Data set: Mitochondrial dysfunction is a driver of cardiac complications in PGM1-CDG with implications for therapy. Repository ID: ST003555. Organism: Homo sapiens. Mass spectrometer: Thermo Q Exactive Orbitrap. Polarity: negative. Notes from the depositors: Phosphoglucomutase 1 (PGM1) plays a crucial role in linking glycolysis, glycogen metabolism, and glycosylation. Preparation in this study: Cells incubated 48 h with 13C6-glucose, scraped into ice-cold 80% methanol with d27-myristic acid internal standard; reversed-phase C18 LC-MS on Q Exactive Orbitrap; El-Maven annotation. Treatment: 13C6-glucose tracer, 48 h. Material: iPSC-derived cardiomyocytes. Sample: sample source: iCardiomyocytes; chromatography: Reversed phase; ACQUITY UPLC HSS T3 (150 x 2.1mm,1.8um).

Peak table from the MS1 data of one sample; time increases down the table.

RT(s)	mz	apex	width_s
1812	225.186	9.2e5	15
1812	249.337	8.5e5	13
1812	239.346	6.1e5	10
1813	142.124	4.8e6	10
1813	283.239	4.4e6	13
1813	365.281	2.0e6	11
1813	376.262	1.3e6	8
1813	481.329	1.2e6	12
1813	340.285	5.7e5	9
1813	465.407	5.0e5	11
1814	251.346	5.5e5	13
1814	479.386	4.5e5	19
1815	130.944	1.1e7	25
1815	441.370	8.1e5	16
1815	493.329	6.4e5	12
1815	388.285	5.5e5	11
1815	393.312	2.1e6	12
1816	382.271	5.2e5	8
1816	487.355	5.8e5	24
1816	442.292	5.5e5	9
1817	319.227	1.4e6	11
1818	284.223	6.1e6	10
1818	213.186	8.7e5	22
1818	345.194	6.7e5	9
1818	384.254	5.1e5	12
1818	431.313	1.5e6	10
1818	351.253	6.9e5	8
1819	416.302	1.9e6	18
1819	406.297	6.6e5	13
1819	212.070	4.4e5	29
1820	114.093	2.4e6	20
1820	368.328	2.1e6	10
1820	196.171	2.0e6	31
1821	428.350	4.4e6	11
1822	426.370	6.1e5	34
1822	468.381	8.1e5	9
1822	481.402	6.1e5	18
1823	354.264	5.8e6	12
1823	408.359	6.0e5	10
1823	393.294	5.3e5	8
1824	686.540	4.4e5	11
1825	417.333	1.3e6	17
1825	381.276	5.8e5	11
1825	299.270	4.8e5	15
1825	397.307	1.3e6	21
1826	455.349	4.9e5	18
1826	415.354	1.2e6	29
1826	564.476	4.7e5	10
1827	403.273	1.0e6	14
1828	415.318	1.3e7	23
1828	227.213	6.9e6	14
1828	427.318	5.4e6	14
1828	391.274	1.4e6	21
1828	401.302	1.4e6	55
1828	403.318	7.3e5	44
1828	471.381	6.8e5	21
1828	486.392	6.7e5	36
1829	158.119	1.4e7	36
1829	304.228	1.3e6	16
1829	139.077	1.2e6	16
1829	366.312	4.7e5	12
1830	496.413	2.7e6	14
1831	248.202	2.5e6	9
1831	240.233	8.6e5	9
1831	512.408	4.8e5	14
1831	413.375	4.9e6	13
1831	225.197	4.7e5	12
1832	272.223	1.2e6	8
1832	335.270	1.1e6	11
1832	252.205	5.9e5	15
1833	403.297	9.9e5	12
1833	123.012	6.2e5	77
1833	434.303	7.5e5	15
1834	501.355	8.5e5	16
1834	463.318	1.8e6	12
1834	393.294	4.4e5	8
1835	113.022	1.5e6	220
1835	425.338	7.4e5	33
1835	340.285	5.3e5	11
1835	469.365	1.7e6	18
1836	421.307	2.3e6	14
1836	108.996	1.5e6	100
1837	234.976	4.4e5	54
1837	526.460	1.2e6	20
1837	409.344	8.2e5	20
1838	486.428	5.0e5	14
1838	423.359	7.1e5	11
1840	438.359	1.6e7	10
1840	213.186	5.6e5	7
1840	378.337	4.8e6	7
1840	251.202	3.2e6	14
1840	424.343	7.5e5	7
1841	252.359	4.1e6	2
1841	172.098	3.3e6	14
1841	338.270	9.2e5	8
1841	212.166	2.3e6	15
1841	369.275	1.6e6	13
1842	599.321	9.9e5	10
1842	499.339	7.1e5	6
1842	125.097	4.9e5	7
1842	475.168	4.7e5	62
1843	489.278	1.2e6	10
1843	384.178	4.6e5	23
1844	484.384	6.8e5	13
1845	251.352	1.4e7	3
1845	414.314	1.1e6	14
1845	370.279	4.8e5	8
1845	239.202	4.6e5	15
1846	130.944	1.2e7	8
1846	483.381	2.4e6	15
1846	401.338	1.0e6	36
1846	530.371	8.4e5	10
1846	467.454	5.8e5	13
1846	694.696	5.0e5	12
1846	393.295	4.9e5	10
1846	677.731	4.9e5	5
1846	633.716	5.1e6	10
1846	678.738	1.6e6	5
1846	253.821	1.0e6	3
1846	612.691	6.7e5	10
1846	213.075	6.0e5	53
1846	593.649	5.9e5	9
1846	594.680	4.5e5	17
1846	631.703	4.4e5	7
1847	473.283	1.7e7	9
1847	600.662	4.4e6	15
1847	364.374	2.2e6	15
1847	759.664	1.7e6	13
1847	664.722	1.1e6	11
1847	112.052	7.4e5	324
1847	701.734	7.2e5	16
1847	239.060	6.5e5	10
1847	214.081	5.6e5	5
1847	215.074	4.8e5	24
1847	873.748	4.5e5	11
1848	300.376	5.0e6	13
1848	287.368	3.0e6	12
1848	610.676	2.4e6	10
1848	299.370	2.0e6	8
1848	414.500	1.2e6	14
1848	774.682	6.5e5	6
1848	529.719	6.0e5	11
1848	459.336	4.6e5	11
1848	586.647	1.4e7	15
1848	506.731	8.6e6	9
1848	313.386	8.4e6	11
1848	531.732	2.2e6	14
1848	584.634	1.1e6	15
1848	290.347	1.1e6	10
1848	432.385	9.7e5	15
1848	778.707	7.2e5	10
1848	468.381	6.7e5	13
1848	324.254	5.6e5	9
1848	349.352	5.6e5	14
1848	483.539	5.3e5	15
1848	138.020	5.2e5	25
1848	663.738	4.9e5	9
1848	682.768	4.9e5	11
1849	250.346	8.6e6	10
1849	100.934	6.6e6	66
1849	585.640	4.3e6	15
1849	249.340	3.0e6	11
1849	505.725	2.5e6	9
1849	632.710	1.6e6	9
1849	248.333	1.2e6	11
1849	240.233	1.1e6	5
1849	337.377	1.0e6	17
1849	504.718	1.0e6	5
1849	698.295	8.5e5	15
1849	255.557	8.0e5	6
1849	725.726	7.8e5	11
1849	760.667	7.4e5	10
1849	596.696	6.8e5	11
1849	475.289	6.7e5	9
1849	773.679	5.8e5	11
1849	662.706	5.7e5	11
1849	503.712	4.9e5	3
1849	658.685	4.7e5	14
1849	598.649	4.4e5	13
1849	584.356	4.4e5	11
1849	130.944	1.3e7	3
1849	413.375	6.4e6	9
1849	413.497	4.9e6	14
1849	382.296	2.6e6	11
1849	577.654	2.2e6	6
1849	700.732	1.7e6	15
1849	312.379	1.6e6	11
1849	412.491	1.6e6	13
1849	530.726	1.3e6	14
1849	286.362	9.3e5	9
1849	699.725	6.5e5	9
1849	380.280	6.3e5	10
1849	286.238	5.3e5	15
1849	608.660	5.0e5	11
1849	554.455	4.7e5	13
1850	350.358	1.7e6	14
1850	588.653	1.4e6	14
1850	512.759	1.0e6	9
1850	363.367	7.2e5	12
1850	745.648	6.8e5	9
